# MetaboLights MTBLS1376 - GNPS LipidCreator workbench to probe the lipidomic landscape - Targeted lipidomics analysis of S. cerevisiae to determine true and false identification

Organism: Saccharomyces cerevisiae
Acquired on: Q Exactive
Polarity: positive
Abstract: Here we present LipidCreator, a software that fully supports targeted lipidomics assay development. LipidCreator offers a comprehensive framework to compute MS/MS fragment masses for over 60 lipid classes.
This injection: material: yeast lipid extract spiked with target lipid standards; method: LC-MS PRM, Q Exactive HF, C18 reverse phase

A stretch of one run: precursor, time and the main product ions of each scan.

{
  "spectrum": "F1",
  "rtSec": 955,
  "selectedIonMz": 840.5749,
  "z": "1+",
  "mz": [175.0495,184.0735,528.7767,544.3401,546.7876,626.7537,644.7636,711.7847,781.5121],
  "intensity": [304,2695,2195,643,10000,690,2197,1154,2605]
}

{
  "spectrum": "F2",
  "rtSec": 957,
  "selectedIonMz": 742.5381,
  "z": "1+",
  "mz": [71.0701,510.7679,528.7781,546.7881,608.7413,706.5823,712.8780],
  "intensity": [344,570,5640,10000,399,378,641]
}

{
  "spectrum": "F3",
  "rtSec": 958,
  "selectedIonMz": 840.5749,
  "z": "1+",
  "mz": [184.0733,528.7785,546.7883,608.7407,626.7545,644.7649,657.5231,712.5507,781.5125,840.5829],
  "intensity": [2400,1328,10000,409,632,2976,667,953,2428,1213]
}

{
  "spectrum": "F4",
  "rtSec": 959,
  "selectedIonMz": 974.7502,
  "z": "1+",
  "mz": [161.9654,211.8698,211.8951,211.9111,211.9230,211.9335,211.9429,211.9524,384.3756,403.7656],
  "intensity": [638,637,10000,5713,4324,5493,4897,2690,655,624]
}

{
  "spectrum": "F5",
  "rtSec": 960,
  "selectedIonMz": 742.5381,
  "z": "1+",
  "mz": [181.1009,193.9530,367.6831,424.8788,458.2198,510.7672,528.7769,546.7879,706.5791,712.8929],
  "intensity": [442,487,517,433,455,734,6172,10000,2058,1567]
}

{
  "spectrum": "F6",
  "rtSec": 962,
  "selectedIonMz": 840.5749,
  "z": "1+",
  "mz": [86.0969,184.0730,528.7767,544.3401,546.7881,644.7633,657.5146,712.9150,781.5136,840.5853],
  "intensity": [795,2378,2571,788,10000,2332,660,2056,5308,2776]
}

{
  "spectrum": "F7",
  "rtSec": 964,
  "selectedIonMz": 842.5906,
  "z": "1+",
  "mz": [60.9477,211.8964,211.9100,211.9186,211.9269,211.9355,211.9437,211.9521,213.9839,657.2047],
  "intensity": [476,10000,3999,1068,1793,1505,938,1021,438,438]
}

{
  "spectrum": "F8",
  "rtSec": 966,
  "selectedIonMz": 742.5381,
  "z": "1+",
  "mz": [51.9260,211.9034,211.9315,211.9397,211.9476,211.9644,528.7778,546.7878,579.7011,581.3082],
  "intensity": [383,10000,1166,1163,671,566,2888,4268,473,388]
}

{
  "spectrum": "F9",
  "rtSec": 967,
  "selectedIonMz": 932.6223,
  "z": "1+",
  "mz": [142.9481,194.0556,202.9298,211.9001,211.9285,211.9368,211.9449,211.9531,488.0971,616.4995],
  "intensity": [2637,374,394,10000,1213,1206,514,541,385,1313]
}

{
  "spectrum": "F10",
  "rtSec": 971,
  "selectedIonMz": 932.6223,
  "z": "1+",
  "mz": [67.8846,120.1183,142.9480,405.2428,616.4997,616.5484,713.0336,736.4573,775.5795,834.6513],
  "intensity": [503,468,10000,495,3430,496,1508,620,541,756]
}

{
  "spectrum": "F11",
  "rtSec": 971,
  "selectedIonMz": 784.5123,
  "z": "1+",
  "mz": [184.0735,207.9982,211.8826,211.8912,211.9048,211.9321,211.9405,211.9487,366.0027,725.5541],
  "intensity": [3306,3662,501,2430,10000,1221,806,880,537,523]
}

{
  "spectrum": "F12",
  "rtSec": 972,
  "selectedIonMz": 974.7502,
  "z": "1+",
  "mz": [71.9112,211.8986,211.9189,211.9272,211.9356,211.9439,211.9522,339.8729,399.7339,710.9418],
  "intensity": [347,10000,713,1040,1225,745,619,366,337,367]
}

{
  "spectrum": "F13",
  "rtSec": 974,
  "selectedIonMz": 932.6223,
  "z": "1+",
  "mz": [142.9481,315.0411,387.0775,522.8982,616.4976,657.7761,713.2397,775.5721,812.6063,834.6491],
  "intensity": [10000,430,351,459,2839,378,1725,466,421,544]
}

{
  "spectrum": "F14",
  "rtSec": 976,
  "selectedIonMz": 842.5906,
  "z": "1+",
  "mz": [176.0782,211.8974,211.9108,211.9192,211.9284,211.9369,211.9452,211.9537,211.9727,562.8848],
  "intensity": [455,10000,2100,2018,1812,1827,1359,787,485,503]
}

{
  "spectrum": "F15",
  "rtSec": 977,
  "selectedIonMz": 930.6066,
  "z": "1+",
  "mz": [65.0821,183.9444,338.3424,377.4315,627.5294,712.7532,712.8211,751.5243,810.5974,893.0149],
  "intensity": [361,375,581,353,522,878,597,2522,10000,386]
}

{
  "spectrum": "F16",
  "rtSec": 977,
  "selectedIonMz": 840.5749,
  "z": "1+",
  "mz": [184.0733,185.0770,387.1701,528.7779,546.7878,626.7532,644.7646,712.7696,763.6016,781.5106],
  "intensity": [10000,2008,536,1801,8184,791,2041,1164,562,3379]
}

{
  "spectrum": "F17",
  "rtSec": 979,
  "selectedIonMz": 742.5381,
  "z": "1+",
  "mz": [211.8900,211.9040,211.9157,211.9254,211.9346,211.9432,211.9518,528.7778,546.7409,546.7880],
  "intensity": [1283,9434,1316,1433,1819,1709,1337,7129,457,10000]
}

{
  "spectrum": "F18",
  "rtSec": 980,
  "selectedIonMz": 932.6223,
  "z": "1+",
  "mz": [142.9480,211.8969,211.9116,211.9221,211.9317,211.9406,211.9496,211.9589,540.7774,812.6013],
  "intensity": [1990,10000,3906,3577,3342,2737,2350,841,845,2563]
}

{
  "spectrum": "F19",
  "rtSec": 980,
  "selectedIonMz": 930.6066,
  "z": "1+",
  "mz": [627.5299,712.1263,751.5241,810.5972,832.5788],
  "intensity": [397,1048,2472,10000,482]
}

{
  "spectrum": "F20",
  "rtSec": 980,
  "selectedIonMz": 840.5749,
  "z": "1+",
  "mz": [67.9870,184.0733,185.0767,528.7772,546.7883,626.7520,644.7635,657.5194,712.0826,781.5123],
  "intensity": [471,9116,2047,3066,10000,1798,2396,630,1630,1858]
}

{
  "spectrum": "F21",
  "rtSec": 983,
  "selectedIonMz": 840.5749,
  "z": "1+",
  "mz": [184.0734,185.0766,528.7798,546.7881,608.7435,626.7540,644.7639,712.5804,781.5148,840.5739],
  "intensity": [6875,1331,1917,10000,495,472,2966,1077,1385,408]
}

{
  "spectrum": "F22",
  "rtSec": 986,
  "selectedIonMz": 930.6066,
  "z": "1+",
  "mz": [627.5341,712.9006,751.5248,810.5975],
  "intensity": [365,958,2725,10000]
}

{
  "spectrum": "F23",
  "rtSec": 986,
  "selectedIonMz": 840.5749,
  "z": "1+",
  "mz": [184.0732,211.8902,211.9065,211.9192,211.9306,211.9399,211.9493,528.7780,546.7881,644.7660],
  "intensity": [4746,2158,5532,1903,2351,2554,1439,1746,10000,2004]
}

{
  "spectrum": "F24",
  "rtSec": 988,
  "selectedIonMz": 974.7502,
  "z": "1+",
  "mz": [77.9590,211.8684,211.8949,211.9110,211.9233,211.9337,211.9433,211.9528,333.3509,514.9291],
  "intensity": [612,682,10000,5371,4192,6675,4915,1876,673,692]
}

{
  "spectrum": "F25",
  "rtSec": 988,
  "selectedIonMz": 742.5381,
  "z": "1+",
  "mz": [212.7539,249.9823,510.7664,528.7776,546.7875,712.8683],
  "intensity": [405,355,481,7646,10000,1068]
}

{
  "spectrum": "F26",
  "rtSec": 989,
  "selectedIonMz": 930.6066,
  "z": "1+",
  "mz": [211.0639,627.5309,712.9763,751.5238,810.5975],
  "intensity": [322,461,544,2367,10000]
}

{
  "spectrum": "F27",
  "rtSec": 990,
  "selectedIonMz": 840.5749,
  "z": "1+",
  "mz": [65.0884,184.0732,528.7780,546.7885,626.7525,644.7654,712.9106,781.5135],
  "intensity": [324,3064,2430,10000,1394,3140,1015,552]
}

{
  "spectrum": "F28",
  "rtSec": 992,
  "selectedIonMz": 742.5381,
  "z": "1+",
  "mz": [65.0592,349.0800,365.1527,510.7681,528.7778,546.7881,568.0502,608.7445,626.7521,712.8743],
  "intensity": [321,311,343,457,6646,10000,350,433,361,566]
}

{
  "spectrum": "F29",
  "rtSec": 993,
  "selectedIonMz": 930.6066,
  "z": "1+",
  "mz": [159.9529,257.9828,262.2710,307.1244,466.7383,627.5334,678.2045,712.6302,751.5226,810.5974],
  "intensity": [363,365,364,396,366,495,450,854,2644,10000]
}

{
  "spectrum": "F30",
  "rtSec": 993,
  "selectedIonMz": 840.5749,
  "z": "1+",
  "mz": [184.0735,185.0769,528.7779,546.7883,626.7542,644.7639,657.2368,712.6125,781.5134],
  "intensity": [2067,500,2430,10000,1008,1821,315,1042,1091]
}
